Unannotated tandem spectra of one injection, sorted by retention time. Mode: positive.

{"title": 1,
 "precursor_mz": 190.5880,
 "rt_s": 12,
 "mzs": [81.0440, 82.0522, 83.0603, 93.0417, 94.0529, 95.0609, 109.0632, 110.0712, 111.0716],
 "intensities": [2532, 2111, 1689, 1238, 567, 506, 933, 10000, 506]}

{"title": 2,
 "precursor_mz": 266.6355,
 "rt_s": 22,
 "mzs": [70.0650, 83.0603, 93.0446, 110.0711, 112.0863, 136.0759, 165.0555, 232.1409, 235.1196, 246.1333],
 "intensities": [1057, 1193, 1476, 10000, 1204, 3164, 696, 1111, 791, 959]}

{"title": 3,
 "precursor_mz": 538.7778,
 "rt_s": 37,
 "mzs": [70.0652, 127.0863, 129.1020, 155.0815, 226.1191, 244.1297, 252.1348, 340.1614, 461.7395, 462.2416],
 "intensities": [1680, 9312, 2081, 10000, 3132, 4304, 1913, 1586, 2573, 1841]}

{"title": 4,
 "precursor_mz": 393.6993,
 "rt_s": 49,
 "mzs": [70.0647, 110.0710, 147.0768, 162.1040, 167.1176, 234.0991, 235.1180, 244.1279, 252.1098, 349.1618],
 "intensities": [5073, 9707, 6187, 3391, 3948, 4109, 3103, 6011, 10000, 5815]}

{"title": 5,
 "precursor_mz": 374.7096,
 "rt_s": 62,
 "mzs": [70.0646, 98.0602, 112.0863, 126.0556, 147.0771, 197.1035, 244.1308, 269.1605, 294.1570, 311.1817],
 "intensities": [7915, 2883, 2964, 2114, 3491, 2666, 10000, 2598, 3276, 3943]}

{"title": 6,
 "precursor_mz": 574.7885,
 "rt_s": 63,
 "mzs": [70.0651, 127.0869, 129.1023, 155.0818, 226.1191, 244.1299, 252.1346, 355.1609, 497.7509, 498.2520],
 "intensities": [1747, 9082, 1895, 10000, 3352, 3616, 1267, 1212, 1895, 1326]}

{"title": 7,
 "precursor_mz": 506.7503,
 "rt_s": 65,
 "mzs": [70.0648, 127.0863, 155.0818, 244.1290, 385.1866, 442.7218, 443.2213, 484.2384, 498.2388, 506.7487],
 "intensities": [807, 2537, 2198, 1837, 1180, 3462, 1862, 791, 1037, 10000]}

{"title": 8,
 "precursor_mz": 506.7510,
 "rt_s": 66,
 "mzs": [70.0651, 127.0863, 147.0753, 155.0819, 442.7202, 443.2232, 443.7237, 484.7347, 498.2399, 506.7494],
 "intensities": [915, 3574, 950, 3245, 4021, 1144, 1174, 1075, 1287, 10000]}

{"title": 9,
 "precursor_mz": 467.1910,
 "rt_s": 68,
 "mzs": [288.1166, 323.1267, 332.1310, 388.1568, 394.1573, 403.1624, 444.6787, 445.1813, 458.6786, 467.1893],
 "intensities": [8936, 3933, 3389, 3599, 3469, 7930, 5835, 3499, 6240, 10000]}

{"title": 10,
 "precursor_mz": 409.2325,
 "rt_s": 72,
 "mzs": [70.0648, 98.0599, 126.0550, 129.1023, 186.1241, 244.1298, 283.1776, 312.1784, 312.6867, 380.2294],
 "intensities": [3123, 3291, 4316, 5498, 4272, 10000, 6157, 3069, 3403, 4883]}

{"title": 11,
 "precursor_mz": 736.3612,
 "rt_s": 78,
 "mzs": [110.0705, 197.1038, 214.1303, 257.1249, 496.2636, 607.8111, 663.3230, 663.8237, 727.8502, 736.3597],
 "intensities": [1926, 1748, 1245, 1332, 1041, 1235, 1157, 1542, 1293, 10000]}

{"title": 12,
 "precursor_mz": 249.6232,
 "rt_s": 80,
 "mzs": [84.0808, 85.0842, 91.0538, 119.0496, 123.0439, 129.1023, 130.1054, 136.0765, 139.0883, 165.0548],
 "intensities": [4932, 643, 1947, 2388, 2250, 10000, 653, 4028, 632, 1130]}

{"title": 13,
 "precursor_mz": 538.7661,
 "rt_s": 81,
 "mzs": [70.0651, 127.0860, 147.0778, 155.0824, 226.1209, 244.1297, 252.1369, 283.1435, 477.2436, 534.2712],
 "intensities": [1617, 3687, 2925, 7080, 2323, 10000, 1539, 1213, 1115, 1058]}

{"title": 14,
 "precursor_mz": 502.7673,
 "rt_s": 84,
 "mzs": [70.0651, 147.0776, 195.1139, 244.1297, 245.1327, 254.1627, 341.1825, 342.1846, 381.2053, 479.2725],
 "intensities": [1754, 2178, 1747, 10000, 1217, 2661, 6035, 1520, 1273, 1384]}

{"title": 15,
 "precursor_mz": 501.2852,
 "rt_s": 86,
 "mzs": [70.0648, 126.0557, 127.0869, 147.0771, 155.0807, 195.1118, 244.1293, 254.1615, 341.1828, 501.2853],
 "intensities": [2622, 1913, 2495, 2147, 2925, 1998, 10000, 2118, 5576, 4219]}

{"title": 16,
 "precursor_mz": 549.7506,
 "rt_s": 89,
 "mzs": [70.0655, 127.0867, 147.0760, 155.0816, 156.0852, 244.1293, 245.1308, 252.1362, 523.2725, 534.2573],
 "intensities": [1331, 6348, 2396, 10000, 759, 5576, 904, 1164, 1267, 712]}

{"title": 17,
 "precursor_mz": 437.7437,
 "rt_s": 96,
 "mzs": [70.0650, 127.0866, 129.1019, 147.0766, 155.0811, 186.1235, 244.1304, 283.1761, 380.2303, 381.2326],
 "intensities": [2285, 10000, 5044, 2490, 8174, 3376, 8516, 5786, 6191, 1757]}

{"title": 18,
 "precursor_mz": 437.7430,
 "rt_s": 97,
 "mzs": [70.0648, 126.0552, 127.0867, 129.1021, 147.0766, 155.0817, 186.1241, 244.1298, 283.1774, 380.2302],
 "intensities": [3059, 2050, 10000, 4639, 1661, 7920, 2957, 6978, 5605, 5371]}

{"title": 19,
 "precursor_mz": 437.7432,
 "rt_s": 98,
 "mzs": [70.0649, 126.0551, 127.0868, 129.1026, 147.0765, 155.0815, 186.1240, 244.1295, 283.1765, 380.2289],
 "intensities": [3499, 2228, 10000, 5225, 2107, 8164, 3501, 7202, 5962, 5283]}

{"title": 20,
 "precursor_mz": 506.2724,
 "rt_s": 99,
 "mzs": [70.0642, 127.0869, 147.0755, 155.0818, 186.1251, 195.1130, 244.1307, 245.1335, 283.1764, 341.1837],
 "intensities": [1884, 6421, 2971, 6006, 2058, 1808, 10000, 2318, 3076, 3606]}

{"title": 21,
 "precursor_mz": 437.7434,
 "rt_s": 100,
 "mzs": [70.0648, 126.0553, 127.0866, 129.1022, 147.0768, 155.0816, 186.1242, 244.1296, 283.1772, 380.2297],
 "intensities": [2781, 2010, 10000, 4114, 1820, 7700, 3420, 6777, 5195, 4644]}

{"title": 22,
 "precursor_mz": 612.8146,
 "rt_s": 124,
 "mzs": [110.0718, 126.0554, 234.0975, 252.1102, 390.2145, 438.7410, 439.2362, 487.2648, 487.7669, 612.8137],
 "intensities": [5938, 2207, 3181, 10000, 3003, 3135, 2111, 5103, 4048, 2595]}

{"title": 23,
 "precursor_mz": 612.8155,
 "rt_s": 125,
 "mzs": [110.0713, 126.0550, 234.1003, 244.1279, 252.1096, 390.2122, 438.7401, 487.2643, 487.7669, 612.8112],
 "intensities": [6978, 2556, 4668, 2052, 10000, 4724, 2766, 5801, 2971, 4600]}

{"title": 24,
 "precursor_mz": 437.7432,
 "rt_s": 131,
 "mzs": [70.0650, 126.0547, 127.0868, 129.1024, 147.0767, 155.0815, 186.1240, 244.1300, 283.1775, 380.2296],
 "intensities": [4741, 3425, 10000, 5000, 2147, 9917, 3474, 6934, 6255, 5088]}

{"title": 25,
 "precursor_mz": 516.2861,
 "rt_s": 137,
 "mzs": [70.0650, 127.0873, 129.1033, 155.0814, 244.1296, 245.1140, 254.1616, 283.1760, 351.2148, 516.2845],
 "intensities": [2251, 10000, 1575, 8267, 1631, 6367, 1517, 2146, 2052, 2294]}

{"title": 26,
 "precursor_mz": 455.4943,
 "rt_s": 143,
 "mzs": [70.0646, 98.0596, 126.0545, 129.1018, 186.1236, 195.1124, 244.1290, 283.1763, 312.1788, 380.2284],
 "intensities": [3884, 4958, 6719, 3699, 3052, 3940, 10000, 6152, 4021, 7012]}

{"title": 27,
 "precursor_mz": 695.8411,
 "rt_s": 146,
 "mzs": [147.0757, 185.0916, 227.1020, 244.1285, 245.1313, 271.1508, 331.1597, 496.2605, 553.2816, 695.8415],
 "intensities": [1959, 525, 627, 10000, 1371, 1201, 1779, 663, 906, 1079]}

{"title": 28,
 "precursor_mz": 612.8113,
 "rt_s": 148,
 "mzs": [70.0646, 127.0862, 155.0805, 213.1226, 226.1176, 254.1594, 466.2750, 535.7740, 584.3015, 612.8108],
 "intensities": [2080, 10000, 7554, 3540, 1288, 1630, 4597, 1316, 1622, 7622]}

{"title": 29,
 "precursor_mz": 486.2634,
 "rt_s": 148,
 "mzs": [70.0646, 126.0542, 127.0859, 129.1014, 155.0806, 186.1228, 195.1118, 244.1282, 283.1753, 380.2274],
 "intensities": [1932, 2566, 8779, 2485, 10000, 1941, 1960, 4922, 4717, 5942]}

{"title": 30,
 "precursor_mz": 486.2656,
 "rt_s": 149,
 "mzs": [70.0643, 126.0540, 127.0856, 129.1012, 155.0804, 186.1226, 195.1116, 244.1278, 283.1748, 380.2267],
 "intensities": [3037, 3052, 10000, 3149, 9746, 2473, 2045, 5615, 5103, 5718]}

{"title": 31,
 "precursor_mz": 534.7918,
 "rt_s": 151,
 "mzs": [126.0543, 127.0858, 155.0807, 195.1120, 244.1283, 252.1331, 283.1753, 380.2273, 477.2797, 526.2946],
 "intensities": [2386, 6787, 10000, 2329, 3254, 2549, 2820, 4609, 1914, 1536]}

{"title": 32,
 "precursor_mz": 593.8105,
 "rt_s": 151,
 "mzs": [70.0643, 127.0856, 155.0805, 157.0961, 185.0914, 244.1284, 283.1737, 341.1802, 380.2248, 438.2317],
 "intensities": [1670, 2084, 2422, 10000, 3757, 4792, 1755, 5029, 1938, 2280]}

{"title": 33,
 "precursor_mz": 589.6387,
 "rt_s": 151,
 "mzs": [70.0642, 126.0539, 127.0859, 129.1012, 155.0806, 157.0963, 226.1176, 244.1282, 283.1746, 380.2263],
 "intensities": [2883, 3167, 9272, 4016, 10000, 5596, 2756, 5361, 3489, 4141]}

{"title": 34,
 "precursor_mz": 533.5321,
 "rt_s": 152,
 "mzs": [70.0647, 126.0545, 127.0861, 155.0810, 195.1125, 244.1288, 252.1337, 283.1761, 380.2284, 477.2803],
 "intensities": [1969, 2783, 7773, 10000, 2617, 3914, 2334, 3228, 5039, 1954]}

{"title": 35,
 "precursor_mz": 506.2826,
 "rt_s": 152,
 "mzs": [70.0646, 98.0595, 126.0544, 167.1177, 195.1120, 244.1288, 283.1755, 360.7046, 380.2281, 409.2303],
 "intensities": [3459, 5630, 8872, 3416, 5562, 10000, 5527, 4102, 8208, 3340]}

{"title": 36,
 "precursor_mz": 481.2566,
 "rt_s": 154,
 "mzs": [70.0647, 127.0860, 129.1018, 155.0809, 157.0965, 186.1230, 244.1284, 283.1755, 380.2277, 381.2307],
 "intensities": [3035, 10000, 3782, 8501, 1975, 2776, 7212, 6304, 8335, 1987]}

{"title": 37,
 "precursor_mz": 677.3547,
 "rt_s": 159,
 "mzs": [70.0644, 126.0539, 127.0855, 155.0806, 195.1116, 226.1170, 244.1287, 252.1330, 380.2263, 457.7539],
 "intensities": [1324, 1528, 6128, 10000, 1388, 1259, 2625, 2568, 1473, 1542]}

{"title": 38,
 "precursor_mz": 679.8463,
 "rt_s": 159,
 "mzs": [70.0644, 126.0539, 127.0858, 129.1012, 155.0806, 195.1118, 226.1180, 244.1278, 252.1329, 380.2266],
 "intensities": [1969, 1919, 7808, 1632, 10000, 1714, 1945, 4670, 2827, 1935]}

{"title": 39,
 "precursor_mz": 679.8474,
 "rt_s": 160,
 "mzs": [70.0644, 126.0540, 127.0860, 129.1012, 155.0805, 195.1122, 226.1175, 244.1281, 252.1333, 380.2266],
 "intensities": [1631, 2422, 7183, 1617, 10000, 2156, 1400, 2556, 2715, 1985]}

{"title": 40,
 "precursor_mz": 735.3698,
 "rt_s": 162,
 "mzs": [70.0650, 110.0704, 127.0857, 155.0809, 213.1238, 466.2738, 605.2763, 727.0441, 727.3789, 735.3691],
 "intensities": [2274, 2455, 10000, 7603, 2466, 3613, 2505, 2367, 2620, 5518]}

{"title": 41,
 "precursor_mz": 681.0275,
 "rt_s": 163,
 "mzs": [70.0643, 126.0543, 127.0858, 155.0804, 167.1173, 195.1123, 244.1286, 252.1327, 283.1760, 380.2261],
 "intensities": [2290, 3467, 6689, 10000, 1927, 2373, 1564, 2737, 2073, 2491]}

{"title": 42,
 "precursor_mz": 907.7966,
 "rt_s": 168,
 "mzs": [157.0961, 244.1288, 283.1759, 380.2281, 457.7553, 598.8215, 623.3477, 720.4011, 817.4502, 907.7955],
 "intensities": [3862, 7861, 2162, 3716, 2771, 2482, 2317, 2629, 2356, 10000]}

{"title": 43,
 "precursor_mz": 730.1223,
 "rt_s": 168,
 "mzs": [126.0540, 127.0860, 147.0760, 155.0806, 195.1125, 244.1282, 245.1307, 252.1331, 331.1597, 380.2268],
 "intensities": [1844, 3958, 1876, 6172, 1490, 10000, 1342, 1888, 1631, 1320]}

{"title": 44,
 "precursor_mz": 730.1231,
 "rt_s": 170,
 "mzs": [70.0649, 126.0540, 127.0860, 147.0760, 155.0811, 195.1115, 244.1280, 252.1332, 331.1601, 380.2265],
 "intensities": [1732, 2046, 5771, 2686, 6440, 1676, 10000, 2236, 1685, 1881]}

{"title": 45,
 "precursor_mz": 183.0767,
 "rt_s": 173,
 "mzs": [100.9904, 113.0341, 117.0381, 119.0011, 139.0507, 143.0020, 145.0163, 161.0628, 163.0282, 181.0366],
 "intensities": [10000, 2233, 2051, 5312, 3384, 2145, 8242, 1792, 9243, 2563]}

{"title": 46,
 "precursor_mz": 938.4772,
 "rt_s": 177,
 "mzs": [127.0864, 155.0805, 226.1176, 252.1344, 786.0778, 786.4135, 884.7967, 885.1287, 885.4655, 938.4788],
 "intensities": [5713, 10000, 6089, 4255, 5151, 5898, 3726, 6680, 3721, 8208]}

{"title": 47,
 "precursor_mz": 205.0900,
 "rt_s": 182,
 "mzs": [100.9905, 117.0375, 119.0010, 126.0431, 139.0507, 145.0165, 161.0642, 163.0270, 181.0373, 189.0428],
 "intensities": [7871, 1390, 2971, 1680, 4458, 10000, 4167, 8164, 2438, 7168]}

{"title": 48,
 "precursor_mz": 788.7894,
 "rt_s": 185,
 "mzs": [155.0810, 173.0553, 230.0754, 304.1604, 433.2016, 548.2293, 661.3084, 739.7961, 786.3748, 788.7897],
 "intensities": [3047, 3145, 2281, 4663, 3342, 10000, 4978, 3660, 3369, 2781]}

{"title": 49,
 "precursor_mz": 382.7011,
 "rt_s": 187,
 "mzs": [70.0647, 126.0538, 136.0759, 167.1175, 181.1149, 195.1122, 259.1557, 279.1305, 292.1664, 361.2229],
 "intensities": [2382, 2220, 2598, 2488, 1949, 10000, 1276, 1835, 3486, 1129]}

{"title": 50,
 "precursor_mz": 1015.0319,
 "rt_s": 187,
 "mzs": [127.0851, 155.0817, 244.1279, 252.1340, 548.3184, 791.4382, 792.4402, 937.4919, 937.9977, 1015.0317],
 "intensities": [1505, 2634, 1853, 1877, 2440, 2372, 1021, 1388, 1580, 10000]}

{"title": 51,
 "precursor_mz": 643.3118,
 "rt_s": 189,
 "mzs": [226.1189, 227.1028, 481.2634, 482.2654, 643.3112],
 "intensities": [326, 8560, 1899, 442, 10000]}

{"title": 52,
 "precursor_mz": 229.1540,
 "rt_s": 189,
 "mzs": [100.9904, 119.0010, 139.0509, 145.0165, 161.0638, 163.0271, 181.0374, 183.0771, 189.0429, 207.0530],
 "intensities": [4883, 1864, 3623, 10000, 4395, 6982, 1870, 2098, 6577, 4849]}

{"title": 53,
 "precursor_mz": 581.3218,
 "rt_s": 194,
 "mzs": [70.0647, 214.1294, 247.1655, 261.1627, 279.1332, 280.1363, 309.6891, 310.1902, 327.2133, 358.2159],
 "intensities": [1477, 1625, 1360, 3694, 10000, 1665, 3601, 1899, 3376, 1287]}

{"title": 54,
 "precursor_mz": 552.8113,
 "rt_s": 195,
 "mzs": [70.0647, 170.1280, 184.1256, 195.1119, 233.1528, 270.1912, 279.1331, 280.1364, 281.1783, 529.3079],
 "intensities": [1681, 1097, 4829, 1203, 1065, 3264, 10000, 1238, 2136, 1273]}

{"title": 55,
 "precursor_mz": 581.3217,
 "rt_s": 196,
 "mzs": [70.0644, 213.1377, 214.1308, 247.1650, 261.1626, 279.1335, 280.1369, 309.6889, 310.1903, 327.2130],
 "intensities": [1692, 1166, 1591, 1599, 3931, 10000, 1836, 4080, 1909, 3469]}

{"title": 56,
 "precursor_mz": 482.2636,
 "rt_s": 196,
 "mzs": [481.2610, 481.5505, 481.8834, 482.1402, 482.2634],
 "intensities": [10000, 234, 204, 147, 4949]}

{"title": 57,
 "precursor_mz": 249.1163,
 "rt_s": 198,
 "mzs": [100.9901, 139.0512, 145.0166, 161.0648, 163.0268, 189.0429, 207.0531, 227.1042, 233.0689, 249.1163],
 "intensities": [3975, 3784, 10000, 7153, 9131, 9297, 7646, 3931, 8901, 3325]}

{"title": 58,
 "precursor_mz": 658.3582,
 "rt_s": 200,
 "mzs": [279.1332, 280.1370, 324.2027, 338.1995, 338.7007, 368.2032, 386.7252, 387.2268, 435.2512, 544.2750],
 "intensities": [10000, 1494, 1375, 3499, 1726, 1512, 4065, 2042, 1788, 1226]}

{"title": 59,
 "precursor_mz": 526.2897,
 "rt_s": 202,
 "mzs": [525.2870, 525.5898, 525.6737, 525.9372, 526.2095, 526.2892, 526.6926],
 "intensities": [10000, 227, 162, 202, 168, 5244, 57]}

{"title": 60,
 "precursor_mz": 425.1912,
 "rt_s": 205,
 "mzs": [101.0706, 119.0493, 120.0800, 121.0826, 136.0749, 137.0786, 166.0860, 181.0981, 247.1065, 292.1284],
 "intensities": [809, 836, 5869, 745, 10000, 1619, 1914, 2389, 815, 1554]}

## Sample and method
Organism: Homo sapiens
MS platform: maXis
This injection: treatment: after tooth brushing; extract: methanol; material: saliva; time: time point 2
Data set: SEED - Saliva Metabolomics
